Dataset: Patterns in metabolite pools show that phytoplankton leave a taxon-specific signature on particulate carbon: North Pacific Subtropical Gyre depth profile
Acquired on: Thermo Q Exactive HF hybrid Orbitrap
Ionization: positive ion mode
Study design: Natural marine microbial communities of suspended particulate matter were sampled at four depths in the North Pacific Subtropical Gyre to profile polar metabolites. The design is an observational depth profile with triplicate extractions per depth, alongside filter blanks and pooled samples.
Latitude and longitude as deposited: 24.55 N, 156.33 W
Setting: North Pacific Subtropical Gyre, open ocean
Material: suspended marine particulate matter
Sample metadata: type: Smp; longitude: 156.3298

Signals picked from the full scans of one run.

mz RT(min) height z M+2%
239.149 2.15 3.9e4 - -
141.047 2.17 3.3e5 - -
127.050 2.17 2.2e5 - -
173.117 2.17 4.4e4 - -
153.055 2.17 3.9e4 - -
142.052 2.17 6.9e4 - -
99.513 2.18 5.8e4 - -
213.149 2.18 3.9e4 - -
227.175 2.18 6.3e4 - -
180.575 2.19 5.2e4 - -
204.098 2.19 4.4e4 - -
171.088 2.20 4.3e4 - -
203.139 2.22 1.4e5 - -
229.107 2.22 6.1e4 - -
338.181 2.23 4.1e4 - -
211.097 2.23 3.9e4 - -
176.972 2.23 1.6e5 - -
214.115 2.23 6.6e4 - -
266.160 2.24 1.3e5 - -
171.102 2.24 6.6e4 - -
271.115 2.24 3.2e5 1 -
294.191 2.24 1.2e5 - -
269.211 2.24 4.4e4 - -
519.140 2.24 4.2e4 - -
249.133 2.25 1.1e5 - -
180.574 2.25 4.8e4 - -
129.979 2.25 4.1e4 - -
239.149 2.25 4.0e4 - -
97.515 2.27 5.2e4 - -
216.096 2.28 1.9e5 - -
214.064 2.28 8.5e4 - -
148.019 2.28 4.1e4 - -
121.065 2.28 4.0e4 - -
245.186 2.29 1.1e5 - -
180.575 2.29 7.1e4 - -
114.559 2.29 4.4e4 - -
110.522 2.29 2.2e5 - -
173.117 2.29 4.3e4 - -
142.052 2.30 6.3e4 - -
184.540 2.31 4.2e4 - -
213.135 2.32 4.0e4 - -
184.072 2.33 3.9e4 - -
225.991 2.33 3.9e4 - -
147.100 2.34 2.9e5 - -
164.126 2.35 2.2e5 - -
171.102 2.35 6.7e4 - -
295.165 2.35 4.0e4 - -
166.136 2.36 4.5e5 - -
181.127 2.36 3.1e5 - -
133.086 2.36 8.2e4 - -
120.024 2.36 6.8e4 - -
240.181 2.36 5.8e4 - -
180.119 2.36 5.5e4 - -
197.122 2.36 1.5e5 - -
164.101 2.36 1.1e5 - -
163.117 2.36 6.8e4 - -
134.094 2.36 6.2e4 - -
117.074 2.36 4.4e4 - -
164.126 2.37 2.5e5 - -
180.575 2.37 6.5e4 - -
150.027 2.37 4.4e4 - -
222.706 2.37 4.3e4 - -
110.522 2.38 2.2e5 - -
118.062 2.38 4.3e4 - -
116.107 2.39 1.9e5 - -
190.152 2.39 8.1e4 - -
232.120 2.39 4.6e4 - -
216.095 2.39 2.0e5 - -
142.052 2.39 5.6e4 - -
299.258 2.39 4.7e4 - -
149.940 2.40 4.3e4 - -
189.149 2.40 6.4e5 - -
151.092 2.40 7.1e4 - -
211.131 2.41 1.4e5 - -
214.064 2.41 8.0e4 - -
197.097 2.41 4.3e4 - -
147.066 2.41 5.8e4 - -
347.168 2.41 5.7e4 - -
399.347 2.42 4.4e4 - -
214.115 2.43 7.6e4 - -
265.155 2.43 6.9e4 - -
217.107 2.44 4.9e4 - -
190.072 2.46 4.5e4 - -
130.017 2.46 4.3e4 - -
127.050 2.47 2.3e5 - -
153.127 2.47 1.2e5 - -
135.117 2.47 1.2e5 - -
137.107 2.48 4.1e4 - -
141.047 2.49 4.7e5 - -
129.055 2.49 7.5e4 - -
121.101 2.49 4.0e4 - -
91.028 2.49 4.0e4 - -
139.982 2.50 9.5e4 - -
111.044 2.50 3.4e5 - -
145.050 2.50 2.7e5 - -
115.039 2.50 2.2e5 - -
129.055 2.50 2.0e5 - -
109.029 2.50 1.8e5 - -
171.102 2.50 7.9e4 - -
213.283 2.50 6.9e4 - -
214.901 2.50 6.6e4 - -
245.096 2.50 6.0e4 - -
152.057 2.50 4.8e4 - -
147.113 2.51 4.0e4 - -
142.052 2.51 5.6e4 - -
202.082 2.52 4.8e4 - -
171.101 2.54 6.0e4 - -
159.017 2.54 4.0e4 - -
142.051 2.55 4.7e4 - -
170.985 2.55 7.1e4 - -
245.186 2.56 9.7e4 - -
295.165 2.56 4.5e4 - -
171.101 2.57 8.5e4 - -
159.102 2.57 5.2e4 - -
211.062 2.57 4.1e4 - -
141.959 2.59 2.4e5 - -
238.130 2.59 5.2e4 - -
159.969 2.59 2.7e5 - -
200.972 2.59 7.5e4 - -
213.283 2.59 7.2e4 - -
214.900 2.59 6.5e4 - -
146.030 2.59 5.6e4 - -
97.029 2.59 4.4e4 - -
354.033 2.59 4.4e4 - -
240.181 2.59 4.2e4 - -
313.143 2.59 4.2e4 - -
290.160 2.60 1.3e5 - -
214.115 2.60 9.8e4 - -
448.351 2.60 9.7e4 - -
206.067 2.61 4.8e4 - -
216.096 2.61 2.4e5 - -
130.069 2.61 7.5e4 - -
100.059 2.61 6.6e4 - -
141.102 2.61 5.3e4 - -
277.098 2.61 4.3e4 - -
200.038 2.62 1.6e5 - -
145.050 2.62 1.3e5 - -
171.102 2.62 7.0e4 - -
120.085 2.62 4.9e4 - -
274.090 2.62 4.3e4 - -
197.993 2.62 4.0e4 - -
113.035 2.62 3.9e4 - -
135.081 2.63 4.7e4 - -
150.040 2.63 4.5e4 - -
129.979 2.63 4.0e4 - -
131.974 2.64 4.3e5 - -
133.061 2.64 3.3e5 - -
118.069 2.64 9.9e4 - -
118.098 2.64 7.2e4 - -
91.059 2.64 7.1e4 - -
184.540 2.64 5.2e4 - -
118.050 2.65 2.3e5 - -
174.124 2.65 1.1e5 - -
149.056 2.65 6.7e4 - -
182.093 2.65 6.0e4 - -
165.091 2.65 4.2e4 - -
158.093 2.65 3.1e5 - -
214.064 2.65 8.4e4 - -
180.575 2.65 5.8e4 - -
171.088 2.65 5.0e4 - -
298.158 2.65 4.2e4 - -
96.069 2.65 4.1e4 - -
130.061 2.66 1.8e5 - -
142.051 2.66 5.0e4 - -
259.148 2.66 3.2e5 - -
111.044 2.66 3.0e5 - -
216.096 2.66 2.4e5 - -
129.055 2.66 1.6e5 - -
115.039 2.66 1.2e5 - -
184.986 2.66 1.0e5 - -
171.101 2.66 8.9e4 - -
187.133 2.66 7.0e4 - -
123.117 2.66 6.8e4 - -
245.095 2.66 5.2e4 - -
215.164 2.66 5.1e4 - -
197.117 2.66 4.9e4 - -
183.138 2.66 4.4e4 - -
138.055 2.66 4.3e4 - -
274.122 2.66 3.9e4 - -
122.045 2.67 6.1e4 - -
132.102 2.67 4.0e4 - -
187.119 2.67 4.8e4 - -
198.124 2.67 3.9e4 - -
157.109 2.69 7.2e4 - -
104.090 2.69 5.8e4 - -
171.101 2.70 7.8e4 - -
277.098 2.70 4.4e4 - -
99.513 2.71 5.5e4 - -
110.080 2.72 4.2e4 - -
303.142 2.72 9.0e4 - -
356.192 2.73 1.5e5 - -
361.147 2.73 1.2e5 - -
326.217 2.73 1.0e5 - -
281.160 2.73 9.2e4 - -
384.223 2.73 9.0e4 - -
151.075 2.73 4.7e4 - -
339.165 2.73 3.9e4 - -
103.051 2.74 3.5e5 - -
447.347 2.74 2.6e5 - -
180.990 2.74 1.6e5 - -
